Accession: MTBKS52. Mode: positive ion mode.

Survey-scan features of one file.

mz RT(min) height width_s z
141.956 3.42 2.9e1 9 -
743.197 3.42 2.7e1 4 -
130.967 3.43 4.5e1 81 -
503.212 3.43 2.6e1 3 -
444.204 3.45 2.7e1 3 -
303.143 3.45 2.2e1 4 -
693.070 3.46 2.5e1 3 -
316.214 3.48 5.2e1 2 -
291.097 3.48 3.2e1 2 -
307.177 3.48 2.9e1 2 -
377.177 3.48 3.1e1 3 -
162.020 3.48 2.3e1 4 -
279.136 3.49 5.4e1 3 -
611.153 3.51 7.4e1 3 1
374.222 3.51 4.2e1 2 1
128.950 3.51 3.5e1 4 -
344.183 3.51 2.1e1 4 -
433.221 3.52 2.4e1 3 -
259.107 3.53 3.7e1 7 -
457.107 3.54 8.0e1 5 -
702.201 3.55 7.1e1 2 -
348.130 3.55 4.8e1 2 -
141.960 3.55 2.6e1 12 -
127.074 3.56 5.4e1 3 -
117.091 3.56 4.8e1 3 -
163.096 3.56 4.5e1 3 -
262.112 3.56 4.0e1 3 -
233.979 3.56 2.5e1 3 -
377.172 3.58 4.3e1 4 -
245.184 3.59 4.3e1 3 -
611.109 3.59 2.4e1 3 -
563.136 3.60 7.0e1 4 -
614.118 3.60 4.0e1 4 -
634.053 3.60 2.8e1 3 -
607.593 3.60 2.6e1 2 -
437.180 3.61 2.2e1 8 -
436.171 3.62 9.8e1 11 -
130.159 3.64 2.6e1 4 -
177.055 3.65 8.2e1 4 -
467.111 3.67 9.5e1 2 1
444.205 3.67 6.5e1 2 -
727.207 3.67 6.1e1 3 -
141.957 3.68 3.0e1 3 -
565.160 3.68 2.4e1 6 -
191.142 3.69 3.6e1 2 -
221.080 3.69 2.6e1 4 -
147.042 3.70 4.0e1 5 -
366.283 3.70 2.1e1 3 -
655.180 3.70 5.3e1 3 -
773.210 3.71 7.1e1 2 -
621.214 3.71 5.4e1 3 -
243.049 3.71 4.9e1 3 -
616.260 3.71 3.2e1 3 -
186.958 3.71 2.3e1 5 -
743.200 3.72 8.4e1 4 -
437.194 3.73 8.1e1 3 1
581.151 3.73 7.2e1 3 -
113.963 3.75 4.6e1 37 -
128.948 3.75 3.6e1 3 -
158.961 3.75 7.6e1 50 -
452.165 3.78 7.8e1 3 -
596.157 3.78 5.0e1 4 -
634.058 3.79 5.6e1 6 -
724.054 3.79 2.6e1 3 -
581.717 3.80 1.0e2 2 -
608.100 3.80 8.3e1 5 1
1794.348 3.80 5.6e1 3 1
1763.419 3.80 5.2e1 3 -
461.106 3.80 2.7e1 5 -
683.077 3.80 2.6e1 3 -
360.207 3.80 2.5e1 3 -
607.100 3.80 2.3e1 4 -
1739.412 3.81 6.9e1 2 -
607.601 3.81 6.6e1 4 -
1774.430 3.81 4.6e1 3 -
680.064 3.81 4.3e1 7 -
1193.275 3.81 3.7e1 2 -
1213.199 3.81 3.0e1 4 -
1797.378 3.81 2.9e1 3 -
1199.245 3.81 2.5e1 4 -
675.091 3.81 2.4e1 6 -
318.032 3.81 2.2e1 7 -
597.140 3.81 8.3e1 4 1
635.073 3.81 5.4e1 6 -
614.148 3.82 6.8e1 5 -
608.607 3.82 4.4e1 4 2
609.096 3.82 3.3e1 5 -
338.543 3.82 3.0e1 6 -
727.206 3.85 3.0e1 4 -
582.854 3.85 2.7e1 4 -
393.205 3.85 2.3e1 4 -
431.271 3.86 2.9e1 3 -
302.205 3.86 2.3e1 4 -
592.112 3.88 2.6e1 3 -
547.138 3.89 1.1e2 4 1
587.135 3.89 1.0e2 3 -
328.223 3.90 2.2e1 3 -
723.086 3.91 1.0e2 3 1
385.125 3.92 9.6e1 2 -
209.152 3.92 8.6e1 3 -
1243.291 3.92 8.3e1 4 1
524.153 3.92 6.9e1 3 -
649.115 3.92 3.8e1 4 -
635.134 3.92 2.7e1 3 -
667.080 3.93 4.3e1 6 -
447.088 3.93 4.2e1 3 -
1277.230 3.93 4.1e1 2 -
625.137 3.93 2.6e1 5 -
627.155 3.94 6.2e1 4 -
666.088 3.94 4.8e1 4 -
332.217 3.97 3.7e1 2 -
263.136 3.97 2.3e1 3 -
757.215 3.97 8.1e1 3 1
640.272 3.97 7.9e1 3 2
641.263 3.98 2.5e1 4 -
175.148 3.99 5.5e1 4 -
557.248 3.99 5.5e1 4 -
552.297 3.99 5.1e1 3 -
632.631 4.01 2.4e1 3 -
595.156 4.02 9.2e1 4 -
113.962 4.02 3.7e1 4 -
442.127 4.03 4.7e1 2 -
263.141 4.03 4.2e1 3 -
155.069 4.03 3.0e1 2 -
654.300 4.03 2.2e1 3 -
272.111 4.04 6.5e1 3 -
618.063 4.05 6.4e1 3 -
592.102 4.05 5.5e1 2 -
619.074 4.05 4.5e1 4 -
568.966 4.06 1.0e2 4 -
570.084 4.06 2.4e1 4 -
566.517 4.07 8.6e1 4 -
445.110 4.07 6.9e1 3 -
529.126 4.07 4.2e1 5 -
1522.293 4.08 3.9e1 3 -
727.206 4.08 3.4e1 6 -
956.122 4.08 1.1e2 3 -
925.197 4.08 1.1e2 4 1
588.131 4.08 5.9e1 3 -
1520.254 4.08 5.3e1 3 1
958.129 4.08 4.1e1 4 -
733.047 4.08 3.1e1 3 -
1467.358 4.08 2.8e1 3 -
1294.180 4.09 9.6e1 3 -
437.984 4.09 9.5e1 4 -
787.228 4.09 8.0e1 5 -
1407.177 4.09 6.8e1 2 -
304.164 4.09 6.8e1 2 -
434.014 4.09 6.7e1 4 -
678.136 4.09 3.9e1 2 -
481.981 4.09 2.9e1 3 -
361.052 4.10 6.1e1 3 -
431.094 4.12 9.0e1 3 1
481.099 4.12 3.1e1 3 -
1035.224 4.12 2.9e1 3 -
592.246 4.13 3.3e1 3 -
151.040 4.14 6.1e1 4 -
375.120 4.14 5.1e1 5 -
568.171 4.15 7.0e1 5 -
603.108 4.15 4.5e1 10 -
956.138 4.15 2.9e1 4 -
773.189 4.16 5.6e1 3 -
588.133 4.16 4.9e1 6 -
592.253 4.16 3.4e1 3 -
1129.289 4.16 3.2e1 3 -
1151.283 4.17 5.3e1 3 -
664.074 4.17 2.8e1 6 -
567.636 4.17 2.7e1 4 -
303.139 4.18 7.2e1 3 -
644.286 4.19 2.3e1 4 -
128.952 4.19 3.6e1 20 -
159.103 4.19 2.6e1 4 -
757.232 4.20 3.3e1 7 -
579.158 4.20 3.0e1 3 -
141.957 4.22 2.2e1 8 -
494.132 4.23 2.6e1 3 -
394.196 4.23 2.4e1 3 -
330.235 4.24 4.6e1 3 -
592.249 4.25 2.7e1 4 -
111.020 4.25 2.6e1 12 -
340.075 4.25 2.2e1 4 -
237.188 4.26 1.0e2 4 -
168.065 4.26 5.3e1 2 -
235.628 4.26 3.9e1 2 -
151.036 4.27 2.6e1 5 -
1212.311 4.29 8.5e1 3 -
1244.241 4.29 6.8e1 2 -
596.394 4.29 5.5e1 3 -
595.739 4.29 5.4e1 2 -
1189.300 4.29 4.6e1 3 -
1837.395 4.29 3.8e1 2 -
529.035 4.29 3.1e1 4 -
341.135 4.29 3.1e1 3 -
1060.497 4.30 6.2e1 2 -
633.113 4.30 5.1e1 4 -
346.234 4.30 4.7e1 3 -
552.309 4.30 1.0e2 3 -
536.221 4.30 9.0e1 7 -
435.215 4.30 5.1e1 4 -
518.213 4.30 4.4e1 3 -
